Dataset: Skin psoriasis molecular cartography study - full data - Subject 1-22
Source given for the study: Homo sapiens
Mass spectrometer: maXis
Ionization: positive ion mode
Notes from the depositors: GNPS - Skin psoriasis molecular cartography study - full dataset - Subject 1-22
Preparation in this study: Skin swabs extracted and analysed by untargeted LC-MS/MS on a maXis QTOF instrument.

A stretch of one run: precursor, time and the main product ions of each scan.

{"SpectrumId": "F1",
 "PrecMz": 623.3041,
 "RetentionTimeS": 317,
 "mass_to_charge": [126.0963,159.1225,191.1263,195.1460,207.1127,209.1633,227.1259,253.0462,308.1436,356.1846,402.3102,569.3624,621.3550,623.3030],
 "y": [39,34,34,38,34,34,60,35,36,34,34,40,58,100]}

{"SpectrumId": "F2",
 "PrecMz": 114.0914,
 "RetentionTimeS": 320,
 "mass_to_charge": [78.6846,114.0911],
 "y": [18,100]}

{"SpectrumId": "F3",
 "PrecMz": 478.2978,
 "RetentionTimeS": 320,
 "mass_to_charge": [125.0982,185.7883,217.1460,219.1027,227.1239,245.1404,273.1688,314.0912,338.3045,392.2301,443.2694,463.2731,475.7431,478.3015],
 "y": [46,44,61,53,82,100,76,43,59,47,52,47,52,71]}

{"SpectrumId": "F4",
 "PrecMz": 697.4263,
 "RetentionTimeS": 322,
 "mass_to_charge": [131.0871,140.0647,177.0913,179.0866,179.1531,194.1226,215.0637,267.1553,369.2574,437.1942,438.1963,519.2893,695.4000,697.4200],
 "y": [42,38,42,41,37,42,37,42,40,58,54,39,100,41]}

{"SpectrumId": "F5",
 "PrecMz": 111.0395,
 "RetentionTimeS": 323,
 "mass_to_charge": [87.0026,88.0190,97.0266,99.0155,100.0319],
 "y": [86,8,53,100,62]}

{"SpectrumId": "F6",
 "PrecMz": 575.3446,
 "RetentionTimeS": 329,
 "mass_to_charge": [119.1083,171.1048,195.1405,205.1235,207.1014,217.0626,227.1279,273.1442,377.2229,480.4990,498.2873,557.3217,558.8761,575.3458],
 "y": [31,32,36,27,29,35,100,28,28,31,28,27,36,50]}

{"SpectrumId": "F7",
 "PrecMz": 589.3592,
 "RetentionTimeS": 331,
 "mass_to_charge": [149.1015,167.1147,227.1300,246.1402,254.1417,279.2130,356.2448,401.2567,429.2469,533.3133,554.3440,571.3531,572.3474,574.3652],
 "y": [52,52,57,52,50,58,66,81,57,77,51,100,59,53]}

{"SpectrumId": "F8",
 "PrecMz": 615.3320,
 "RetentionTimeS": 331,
 "mass_to_charge": [97.1031,151.1111,223.1351,227.1290,230.9922,237.1479,239.1604,270.2868,427.2492,455.2219,497.3116,596.4888,597.4796,613.3593],
 "y": [46,45,51,79,48,70,48,45,48,52,46,50,48,100]}

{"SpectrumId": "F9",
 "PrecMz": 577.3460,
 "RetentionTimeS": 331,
 "mass_to_charge": [123.1162,171.1400,173.1300,240.1206,243.1582,298.1936,337.1103,367.1939,397.2188,399.2023,399.2540,523.3375,561.3132,577.3415],
 "y": [50,47,48,49,54,54,61,52,48,50,49,53,49,100]}

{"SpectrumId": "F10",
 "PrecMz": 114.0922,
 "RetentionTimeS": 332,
 "mass_to_charge": [79.0554,114.0911],
 "y": [12,100]}

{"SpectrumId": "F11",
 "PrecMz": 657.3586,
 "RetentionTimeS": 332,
 "mass_to_charge": [155.1084,173.1170,227.1261,238.1624,251.1211,257.1933,289.1526,307.2487,397.1992,431.2181,510.3097,619.3211,621.3229,625.3891],
 "y": [83,80,95,84,83,76,82,84,78,84,100,86,88,84]}

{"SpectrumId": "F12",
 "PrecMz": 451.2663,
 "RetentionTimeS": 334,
 "mass_to_charge": [109.1066,132.1021,140.0699,211.0885,227.1290,268.1666,314.2537,328.1047,337.1024,338.1152,369.2004,433.3010,449.2615,451.2624],
 "y": [47,58,57,43,46,52,61,63,100,72,45,46,51,63]}

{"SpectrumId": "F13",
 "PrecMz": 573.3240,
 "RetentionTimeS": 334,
 "mass_to_charge": [99.0818,197.0810,227.1324,231.1010,261.1064,337.1080,344.3265,353.2271,369.2845,370.1254,539.2890,539.3432,539.9955,540.5038],
 "y": [51,53,60,61,50,100,51,52,51,50,51,75,50,58]}

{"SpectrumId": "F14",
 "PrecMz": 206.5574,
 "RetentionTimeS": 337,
 "mass_to_charge": [105.0336,106.0407,117.9591,160.9878,176.0905,179.0034,195.0460,195.0851,204.0459],
 "y": [100,35,30,25,32,42,24,12,74]}

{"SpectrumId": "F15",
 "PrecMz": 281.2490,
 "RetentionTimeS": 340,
 "mass_to_charge": [95.0856,105.0318,105.0746,109.0651,123.0832,127.0739,141.1256,153.1316,163.1425,197.1536,245.2298,263.2541,264.2421,281.2510],
 "y": [43,40,42,52,41,45,41,43,46,47,43,43,43,100]}

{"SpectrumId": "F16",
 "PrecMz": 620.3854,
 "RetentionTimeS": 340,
 "mass_to_charge": [133.1025,163.1145,178.1277,179.1453,183.1480,189.1665,243.1335,287.1581,289.8527,294.2079,386.2535,401.0078,583.3415,586.3896],
 "y": [60,100,57,71,61,57,57,73,74,58,55,72,70,55]}

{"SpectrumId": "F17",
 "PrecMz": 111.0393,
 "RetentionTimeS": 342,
 "mass_to_charge": [87.0054,88.0219,91.0284,96.0071,97.0259,100.0060],
 "y": [42,39,41,44,100,45]}

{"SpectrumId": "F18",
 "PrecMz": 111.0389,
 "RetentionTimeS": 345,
 "mass_to_charge": [88.0258,96.0091,97.0130,97.0294,97.0835,99.0132,100.0160,100.0518,104.9422],
 "y": [78,40,51,43,27,100,50,63,30]}

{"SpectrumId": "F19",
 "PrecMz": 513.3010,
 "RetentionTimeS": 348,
 "mass_to_charge": [99.0560,121.1039,125.0938,189.1308,209.1530,227.1229,231.1220,427.6994,467.2632,486.7811,510.3975,511.2133,511.3432,513.3052],
 "y": [71,60,52,59,58,59,53,62,79,52,62,54,76,100]}

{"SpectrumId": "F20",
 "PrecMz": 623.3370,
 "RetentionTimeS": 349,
 "mass_to_charge": [111.0484,111.0840,141.0902,213.1122,271.1503,304.1863,337.1104,353.2271,381.2143,447.1904,524.3168,621.3181,621.3918,623.3424],
 "y": [18,16,32,16,18,20,19,17,16,19,16,25,23,100]}

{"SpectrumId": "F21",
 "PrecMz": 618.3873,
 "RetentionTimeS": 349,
 "mass_to_charge": [153.0922,175.1816,189.1173,202.1280,205.1264,227.1299,249.1183,257.1008,397.2189,427.2106,437.5238,583.3445,583.4070,618.3795],
 "y": [54,55,54,62,60,100,55,54,62,66,65,63,84,74]}

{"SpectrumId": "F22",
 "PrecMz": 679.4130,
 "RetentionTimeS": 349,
 "mass_to_charge": [99.0462,109.1170,153.0897,167.1044,261.0685,265.1476,302.2098,343.4102,356.9844,517.3301,563.3565,645.3165,677.3954,679.4162],
 "y": [45,45,57,51,58,46,46,47,52,52,51,46,61,100]}

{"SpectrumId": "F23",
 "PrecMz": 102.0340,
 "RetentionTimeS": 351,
 "mass_to_charge": [79.0183,88.0284,99.5375],
 "y": [100,34,64]}

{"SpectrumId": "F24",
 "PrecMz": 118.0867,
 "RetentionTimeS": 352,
 "mass_to_charge": [113.9603,118.0867],
 "y": [12,100]}

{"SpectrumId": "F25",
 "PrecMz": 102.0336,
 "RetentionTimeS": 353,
 "mass_to_charge": [79.0165,84.9575,88.0235,91.0303,100.0279],
 "y": [53,100,74,61,57]}

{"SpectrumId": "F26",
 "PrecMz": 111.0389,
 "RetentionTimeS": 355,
 "mass_to_charge": [96.0049,98.9650,99.0110],
 "y": [100,56,97]}

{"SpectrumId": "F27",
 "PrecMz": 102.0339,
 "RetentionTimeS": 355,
 "mass_to_charge": [79.0147,88.0237,91.0246,97.0282,100.0339],
 "y": [44,100,51,64,45]}

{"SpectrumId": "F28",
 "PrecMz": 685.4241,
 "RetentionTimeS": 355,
 "mass_to_charge": [133.1001,167.1095,181.0821,189.0925,207.1413,221.1586,303.1573,312.1567,459.3111,631.3984,668.4365,683.3259,683.3771,685.4244],
 "y": [31,28,28,28,27,29,25,26,28,30,26,41,67,100]}

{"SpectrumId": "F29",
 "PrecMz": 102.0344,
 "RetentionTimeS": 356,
 "mass_to_charge": [81.5224,88.0229,88.4597,88.5270,90.5322,91.5013,91.5831,97.0305,99.5309],
 "y": [45,100,17,46,37,11,10,49,56]}

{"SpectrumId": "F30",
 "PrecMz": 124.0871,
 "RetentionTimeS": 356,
 "mass_to_charge": [83.0226,88.0208,91.0284,99.9961,100.0359,124.0884],
 "y": [87,97,93,100,97,85]}

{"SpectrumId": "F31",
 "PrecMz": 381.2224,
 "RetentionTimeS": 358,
 "mass_to_charge": [123.0811,151.1160,165.0905,175.0131,224.2142,225.1111,227.0989,233.1149,245.0870,263.1539,346.7039,361.1958,365.9871,381.2256],
 "y": [37,36,37,36,32,38,32,37,43,35,34,36,39,100]}

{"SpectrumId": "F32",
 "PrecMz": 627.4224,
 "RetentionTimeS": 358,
 "mass_to_charge": [137.0904,137.1346,169.1251,202.1109,218.9646,246.1868,328.6917,423.3239,445.2794,450.7495,563.2833,591.3859,609.4731,613.3761],
 "y": [83,81,82,100,79,79,84,87,83,87,83,97,92,88]}

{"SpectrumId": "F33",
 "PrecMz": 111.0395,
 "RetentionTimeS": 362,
 "mass_to_charge": [87.0035,91.0303,93.0672,96.0089,97.0285,108.0191],
 "y": [68,100,49,88,74,60]}

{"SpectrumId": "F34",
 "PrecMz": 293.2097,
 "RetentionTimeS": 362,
 "mass_to_charge": [170.9942,222.1145,226.1711,239.0495,247.0234,256.2278,257.1515,258.9526,261.0972,267.0963,274.9144,276.1486,277.2464,293.2123],
 "y": [20,26,27,20,13,16,23,20,15,17,18,22,18,100]}

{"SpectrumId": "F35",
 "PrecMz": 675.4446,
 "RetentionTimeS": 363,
 "mass_to_charge": [97.0697,105.0704,138.1351,151.1159,177.1313,183.1128,208.0694,268.1826,312.1812,337.2196,346.3338,409.2982,485.3275,657.4358],
 "y": [48,51,52,46,46,45,47,51,48,46,51,44,46,100]}

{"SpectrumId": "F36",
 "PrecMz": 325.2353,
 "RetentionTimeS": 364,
 "mass_to_charge": [109.1024,145.0323,153.0896,166.8654,186.0377,219.2117,242.2104,259.7242,271.1534,279.2361,293.2059,306.1308,308.2667,325.2378],
 "y": [13,18,13,12,16,13,13,12,14,12,12,12,14,100]}

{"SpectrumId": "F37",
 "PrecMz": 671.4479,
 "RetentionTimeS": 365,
 "mass_to_charge": [125.1005,133.0657,174.1096,197.1311,207.1299,209.1173,213.1033,267.1874,551.8252,566.2833,635.3859,659.3599,669.4082,671.4518],
 "y": [21,16,17,18,16,18,18,22,17,18,19,18,21,100]}

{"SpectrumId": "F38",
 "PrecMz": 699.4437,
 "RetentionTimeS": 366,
 "mass_to_charge": [121.1017,207.1498,227.1403,327.1559,407.1732,452.8747,477.7224,553.3063,567.3527,653.4159,679.4491,693.3580,697.4282,699.4417],
 "y": [38,44,38,47,38,40,37,41,43,39,37,38,66,100]}

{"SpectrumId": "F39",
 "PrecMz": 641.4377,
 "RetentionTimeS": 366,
 "mass_to_charge": [97.1029,99.0817,135.1213,137.1354,159.1149,163.1083,167.0682,381.2099,595.4301,626.4245,638.4359,639.3970,639.4366,641.4428],
 "y": [39,39,41,51,38,46,38,41,39,39,43,55,47,100]}

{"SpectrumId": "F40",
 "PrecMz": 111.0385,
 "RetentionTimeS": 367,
 "mass_to_charge": [79.0165,87.0040,87.5012,88.6879,90.5227,97.0266,98.5118,108.5445],
 "y": [55,56,46,41,60,66,100,62]}

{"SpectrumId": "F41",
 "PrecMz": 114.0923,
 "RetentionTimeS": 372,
 "mass_to_charge": [97.0678,114.0903],
 "y": [11,100]}

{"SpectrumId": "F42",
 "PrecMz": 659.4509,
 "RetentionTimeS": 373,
 "mass_to_charge": [171.1373,201.1300,215.1368,234.1146,241.1611,281.2029,366.7254,369.3187,440.2432,605.4211,623.4238,624.4327,641.4390,657.4340],
 "y": [38,39,48,43,49,40,35,37,42,41,100,67,55,46]}

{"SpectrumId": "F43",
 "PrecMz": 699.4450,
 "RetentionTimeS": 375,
 "mass_to_charge": [91.0511,153.0896,161.0971,231.2186,275.2079,311.2405,326.8633,360.1499,408.2652,424.2569,529.2440,575.3834,697.4256,699.4404],
 "y": [28,26,29,29,30,30,26,28,30,27,27,28,56,100]}

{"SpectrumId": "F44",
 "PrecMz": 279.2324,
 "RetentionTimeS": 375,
 "mass_to_charge": [95.0856,109.0996,111.0839,131.0507,151.1428,160.0567,179.0892,193.0577,219.1734,223.1764,261.2160,263.2345,277.1769,279.2344],
 "y": [42,40,40,47,49,45,39,38,36,58,45,38,48,100]}

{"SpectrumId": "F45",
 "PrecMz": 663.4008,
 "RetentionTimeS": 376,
 "mass_to_charge": [105.0725,119.0844,189.1198,208.1210,251.0956,321.2307,365.1355,366.1492,433.3048,437.4029,479.2813,661.3845,661.4349,663.3956],
 "y": [39,40,47,38,40,40,68,56,42,38,43,70,52,100]}

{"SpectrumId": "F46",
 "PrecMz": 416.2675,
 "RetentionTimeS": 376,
 "mass_to_charge": [95.0550,111.0777,132.0677,133.0892,152.0999,157.1002,213.1613,272.2511,319.2848,321.1559,336.3076,346.1636,356.2183,399.2832],
 "y": [32,27,58,27,28,25,27,26,100,28,42,25,26,29]}

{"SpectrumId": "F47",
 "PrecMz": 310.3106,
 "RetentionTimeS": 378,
 "mass_to_charge": [109.1003,163.1144,195.1766,231.0525,233.1361,237.1723,245.1523,245.1866,269.1439,280.2945,281.3042,282.0836,297.1919,310.3142],
 "y": [14,11,14,17,12,19,17,22,14,15,15,15,12,100]}

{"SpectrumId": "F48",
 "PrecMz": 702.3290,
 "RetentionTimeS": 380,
 "mass_to_charge": [105.0333,163.0757,164.0794,275.1389,337.3841,343.1546,344.1581,349.1997,360.1780,361.1855,365.1364,419.3294,463.3121,573.3734],
 "y": [4,100,7,3,2,38,13,3,11,5,23,4,3,2]}

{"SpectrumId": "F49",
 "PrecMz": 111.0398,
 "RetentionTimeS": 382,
 "mass_to_charge": [87.0036,89.5080,90.5076,98.5154,99.0137,99.8014,100.5077,106.5305,111.0421],
 "y": [18,39,43,100,36,20,13,33,30]}

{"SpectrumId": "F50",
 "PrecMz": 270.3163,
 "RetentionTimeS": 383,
 "mass_to_charge": [95.0861,109.1025,125.0939,137.1301,151.1503,195.1712,211.2069,215.1806,223.2331,233.2365,242.0065,247.9994,266.8822,270.3180],
 "y": [9,11,10,12,12,10,13,11,13,10,14,10,15,100]}

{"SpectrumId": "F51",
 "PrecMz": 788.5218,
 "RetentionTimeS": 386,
 "mass_to_charge": [91.9373,127.1501,133.0854,147.0785,209.1181,406.1915,435.2440,519.3079,551.3168,726.3832,770.4362,779.9981,782.5168,788.5267],
 "y": [53,54,42,44,61,41,46,59,64,41,44,54,53,100]}

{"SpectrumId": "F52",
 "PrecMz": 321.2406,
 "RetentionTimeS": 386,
 "mass_to_charge": [165.1239,189.1692,240.2839,261.0428,263.0735,281.2464,282.3176,283.3272,299.8919,305.2031,321.2368],
 "y": [23,31,3,28,29,22,18,18,18,29,100]}

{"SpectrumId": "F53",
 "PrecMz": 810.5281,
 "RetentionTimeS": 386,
 "mass_to_charge": [145.1186,221.1558,231.1251,233.1606,260.1218,266.0872,311.2093,385.7183,430.2979,493.2768,665.3926,808.5253,808.5834,810.5272],
 "y": [61,70,75,71,68,69,60,63,100,64,69,75,77,82]}

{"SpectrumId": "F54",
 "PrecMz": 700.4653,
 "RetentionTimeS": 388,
 "mass_to_charge": [177.1139,213.1114,243.1510,287.0132,316.2196,376.2660,462.8116,499.3263,665.4148,691.9402,694.4450,697.4208,698.4330,700.4643],
 "y": [41,34,35,34,39,42,44,37,42,57,43,37,59,100]}

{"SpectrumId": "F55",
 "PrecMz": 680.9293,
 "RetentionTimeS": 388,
 "mass_to_charge": [133.0853,165.0888,177.1127,209.1145,291.2295,311.7004,335.2531,669.9363,670.4324,670.9349,672.9106,678.9614,679.4047,680.9213],
 "y": [100,58,78,44,56,44,49,59,52,57,63,65,45,94]}

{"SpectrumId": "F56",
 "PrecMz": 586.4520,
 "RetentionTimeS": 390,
 "mass_to_charge": [133.0826,133.8304,141.1349,177.1286,199.1318,203.1126,239.1234,243.0837,283.2534,306.2108,391.2466,569.4193,582.4146,586.4567],
 "y": [35,42,44,39,38,42,39,37,38,36,35,88,47,100]}

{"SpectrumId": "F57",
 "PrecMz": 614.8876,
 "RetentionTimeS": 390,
 "mass_to_charge": [85.1023,127.1516,133.0866,196.0579,199.1262,221.1357,284.3297,312.1742,337.1053,407.1895,587.4581,597.4009,604.4090,614.8864],
 "y": [29,36,46,28,38,32,53,28,40,28,30,29,33,100]}

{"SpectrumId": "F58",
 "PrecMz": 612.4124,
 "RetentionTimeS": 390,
 "mass_to_charge": [100.0438,165.0938,177.1131,196.1080,216.1380,285.3319,287.1780,331.7333,353.7538,407.1911,603.9004,604.0181,606.3838,612.4041],
 "y": [57,82,98,61,63,58,60,58,70,66,100,65,69,58]}

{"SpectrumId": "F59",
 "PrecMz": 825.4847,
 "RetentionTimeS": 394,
 "mass_to_charge": [125.0984,183.1158,192.0980,239.1452,245.1396,246.1443,284.3400,313.2726,314.2853,483.3736,501.3634,511.3748,787.4244,823.5049],
 "y": [47,53,49,53,55,53,56,100,50,74,57,49,50,53]}

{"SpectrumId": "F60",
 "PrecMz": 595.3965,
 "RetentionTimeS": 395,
 "mass_to_charge": [89.0573,281.1966,303.1923,304.7242,355.2141,362.2512,401.2349,409.1995,439.2515,450.2565,527.2984,539.2684,561.3938,593.3951],
 "y": [47,63,56,58,63,49,50,53,64,55,60,49,51,100]}

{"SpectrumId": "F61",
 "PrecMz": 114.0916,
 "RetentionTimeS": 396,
 "mass_to_charge": [114.0905,114.1090],
 "y": [100,36]}

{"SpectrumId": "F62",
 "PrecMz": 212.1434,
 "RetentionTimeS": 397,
 "mass_to_charge": [137.1255,149.0557,170.0967,172.9497,175.0922,177.1632,212.1459],
 "y": [35,26,51,18,21,15,100]}

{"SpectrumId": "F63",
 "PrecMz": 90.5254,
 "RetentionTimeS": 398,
 "mass_to_charge": [88.0246],
 "y": [100]}

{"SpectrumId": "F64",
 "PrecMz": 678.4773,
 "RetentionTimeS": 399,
 "mass_to_charge": [133.0914,177.1315,201.1203,217.7750,221.1175,229.1920,248.2093,289.1491,291.2556,407.3103,619.3931,643.4899,663.8450,678.4720],
 "y": [40,43,42,43,45,40,51,43,41,50,49,45,41,100]}

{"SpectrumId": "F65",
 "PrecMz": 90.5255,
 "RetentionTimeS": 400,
 "mass_to_charge": [79.0183,88.0240],
 "y": [28,100]}

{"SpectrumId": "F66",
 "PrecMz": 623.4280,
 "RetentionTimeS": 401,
 "mass_to_charge": [95.0901,107.0915,165.0908,177.1104,273.2003,291.2082,311.1955,331.9584,377.2860,453.2522,616.4333,620.7200,621.4329,623.4246],
 "y": [46,55,49,69,46,51,48,48,51,53,60,54,46,100]}

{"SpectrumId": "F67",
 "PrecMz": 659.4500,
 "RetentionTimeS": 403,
 "mass_to_charge": [208.1213,219.1312,226.1655,283.1969,287.2122,366.2577,405.2588,423.3204,424.3272,453.3365,471.3462,564.8044,642.3912,657.5485],
 "y": [30,32,29,28,32,30,32,34,29,100,38,34,30,36]}

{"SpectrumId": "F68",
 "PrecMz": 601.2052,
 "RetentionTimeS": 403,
 "mass_to_charge": [95.0861,141.0901,153.0552,233.0735,256.2694,401.2505,413.3140,415.2493,479.1577,565.4012,567.3793,581.4031,592.3979,601.2014],
 "y": [10,10,10,16,11,10,10,19,14,10,12,11,10,100]}

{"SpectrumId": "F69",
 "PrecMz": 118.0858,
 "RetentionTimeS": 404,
 "mass_to_charge": [100.0220,118.0868],
 "y": [20,100]}

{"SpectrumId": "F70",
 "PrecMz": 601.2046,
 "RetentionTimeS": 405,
 "mass_to_charge": [89.0571,111.1175,133.0848,134.0891,224.1755,337.2050,385.2302,396.2485,413.2991,415.2584,417.3003,479.1722,584.3497,601.2020],
 "y": [14,11,23,12,16,13,11,12,14,13,15,27,11,100]}

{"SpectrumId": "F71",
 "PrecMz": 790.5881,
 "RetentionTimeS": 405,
 "mass_to_charge": [128.1540,133.0840,159.0974,171.1061,177.1134,207.1843,221.1468,279.1598,425.0846,439.1968,461.2902,668.4211,740.9479,790.5817],
 "y": [20,41,21,19,22,23,24,29,21,23,20,22,22,100]}

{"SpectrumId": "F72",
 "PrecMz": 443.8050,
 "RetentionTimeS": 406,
 "mass_to_charge": [89.0566,97.1011,123.0831,140.0695,166.0857,199.1319,213.1353,249.1715,289.1644,348.7160,351.6892,426.3266,436.2913,443.7994],
 "y": [97,53,61,56,67,54,59,54,54,61,57,59,61,100]}

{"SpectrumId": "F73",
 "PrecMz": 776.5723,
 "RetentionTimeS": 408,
 "mass_to_charge": [117.0909,133.0856,134.0928,140.0672,177.1118,184.0746,213.2182,221.1470,327.2052,462.3286,495.3542,759.5390,774.4190,776.5717],
 "y": [10,14,8,8,10,10,8,9,13,9,8,8,8,100]}

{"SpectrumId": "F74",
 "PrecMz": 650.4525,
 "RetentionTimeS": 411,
 "mass_to_charge": [76.0081,95.0843,133.0889,207.2047,259.1164,270.3068,273.2005,451.2064,455.3033,488.3317,549.8063,596.4086,648.3763,650.4484],
 "y": [41,34,28,34,31,29,27,28,30,28,27,29,37,100]}

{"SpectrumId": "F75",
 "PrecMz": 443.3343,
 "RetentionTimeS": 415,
 "mass_to_charge": [89.0572,135.1238,137.1254,141.0548,177.1156,185.0387,203.1071,220.9312,227.1081,235.1683,259.1769,333.2416,425.3338,443.3344],
 "y": [7,7,7,7,8,8,7,8,10,9,8,8,7,100]}

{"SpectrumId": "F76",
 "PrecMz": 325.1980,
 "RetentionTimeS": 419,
 "mass_to_charge": [111.1262,129.0966,139.9968,164.0987,181.0850,189.1338,233.1851,269.1313,273.2792,281.1466,307.2663,309.2068,323.2582,325.2022],
 "y": [23,22,23,21,28,23,22,26,26,26,26,24,47,100]}

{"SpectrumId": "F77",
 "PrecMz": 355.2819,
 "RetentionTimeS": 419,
 "mass_to_charge": [117.0692,137.0999,151.1138,165.0653,182.1272,220.9344,248.0529,276.2747,308.3300,309.1928,331.3054,338.3389,353.2162,355.2807],
 "y": [21,26,18,21,30,23,22,18,21,17,31,31,18,100]}

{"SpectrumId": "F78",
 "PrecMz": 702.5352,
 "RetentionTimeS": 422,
 "mass_to_charge": [133.0861,178.1108,183.2152,195.1185,199.1236,209.1866,295.1156,309.1892,367.1979,386.2027,454.4039,699.4017,699.4330,702.5292],
 "y": [44,19,24,21,20,18,18,19,21,17,20,35,22,100]}

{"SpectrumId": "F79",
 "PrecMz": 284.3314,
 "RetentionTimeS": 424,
 "mass_to_charge": [99.1214,113.1278,137.1301,139.1488,145.1114,195.1128,219.8540,255.0742,265.1443,267.1908,267.2753,270.2443,282.3209,284.3318],
 "y": [2,7,7,6,6,4,6,6,3,5,9,6,5,100]}

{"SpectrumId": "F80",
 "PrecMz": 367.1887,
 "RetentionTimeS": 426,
 "mass_to_charge": [83.0861,118.9348,142.9409,143.0045,144.9390,177.0018,204.1140,290.3096,324.3222,325.7216,343.7086,365.1361,365.2043,367.1898],
 "y": [28,31,48,31,29,23,32,25,19,19,22,20,28,100]}

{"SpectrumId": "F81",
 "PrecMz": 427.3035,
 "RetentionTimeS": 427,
 "mass_to_charge": [93.0731,121.1062,135.1191,145.0851,168.0205,175.1000,299.1968,305.1475,311.2955,313.2466,396.2091,405.2745,425.2895,427.3036],
 "y": [10,10,12,9,10,13,11,15,13,10,10,11,10,100]}

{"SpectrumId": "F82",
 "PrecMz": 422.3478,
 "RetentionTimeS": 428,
 "mass_to_charge": [171.1322,189.1172,239.1464,246.1963,313.2712,367.1995,370.1865,383.2664,388.3150,388.3425,397.1990,403.8630,405.3385,407.7917],
 "y": [59,77,63,67,78,100,63,54,77,59,54,72,62,66]}

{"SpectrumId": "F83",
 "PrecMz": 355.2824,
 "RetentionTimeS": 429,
 "mass_to_charge": [96.0890,133.1024,151.0989,240.0281,247.0860,264.2499,313.2957,322.3454,323.6546,324.3309,330.9735,331.3022,338.2646,355.2799],
 "y": [25,19,31,18,20,22,22,23,25,20,21,57,19,100]}

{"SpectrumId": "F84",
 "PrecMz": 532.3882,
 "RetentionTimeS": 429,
 "mass_to_charge": [87.0462,89.0590,91.0663,133.1012,186.1137,229.9448,249.2437,300.2774,390.2172,447.2280,452.3336,529.3414,530.3588,532.3909],
 "y": [28,41,24,25,29,28,26,32,26,27,34,25,26,100]}

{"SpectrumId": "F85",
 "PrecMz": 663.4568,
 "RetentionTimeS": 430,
 "mass_to_charge": [143.1115,172.1322,201.1117,207.1099,285.0703,437.3312,441.3386,470.2483,511.3876,531.2996,577.3787,627.4534,661.4208,663.4649],
 "y": [12,13,12,11,12,11,12,12,11,12,14,13,11,100]}

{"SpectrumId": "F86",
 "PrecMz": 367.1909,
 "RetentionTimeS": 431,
 "mass_to_charge": [85.0418,113.0961,123.1171,142.9570,223.1736,238.2267,249.0367,263.0799,285.1471,295.1872,340.2089,356.3987,365.1397,367.1891],
 "y": [37,27,29,28,25,23,29,25,30,24,27,30,34,100]}

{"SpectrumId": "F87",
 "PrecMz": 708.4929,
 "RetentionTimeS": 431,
 "mass_to_charge": [127.0738,163.1525,192.0455,297.2709,299.1246,307.1335,331.1798,378.2932,381.2181,427.3585,509.4027,705.4625,706.4993,708.4997],
 "y": [38,42,37,40,41,37,38,36,36,37,39,38,79,100]}

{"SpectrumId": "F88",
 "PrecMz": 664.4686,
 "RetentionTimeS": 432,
 "mass_to_charge": [127.0739,128.1406,173.1337,175.1421,190.0972,231.1252,337.1083,339.2563,362.2055,419.3213,584.4703,609.3951,662.3809,664.4660],
 "y": [33,32,44,43,32,33,36,34,36,35,40,35,41,100]}

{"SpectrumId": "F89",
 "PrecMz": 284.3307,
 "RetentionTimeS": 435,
 "mass_to_charge": [220.9756,222.9600,284.3322],
 "y": [7,10,100]}

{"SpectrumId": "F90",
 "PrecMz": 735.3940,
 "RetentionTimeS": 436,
 "mass_to_charge": [171.1036,231.1826,322.1687,609.8564,615.4465,633.4285,634.4603,655.4459,655.4950,656.5071,733.4132,733.4651,733.4781,735.3922],
 "y": [10,12,12,11,10,10,18,10,12,16,12,15,15,100]}

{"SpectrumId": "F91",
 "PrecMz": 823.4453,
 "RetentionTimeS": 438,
 "mass_to_charge": [132.0883,207.1042,261.1552,296.2572,322.1223,491.3271,606.3414,621.4576,683.3782,715.5208,809.6464,819.5138,821.5052,823.4428],
 "y": [43,50,40,40,42,46,41,46,53,40,46,60,65,100]}
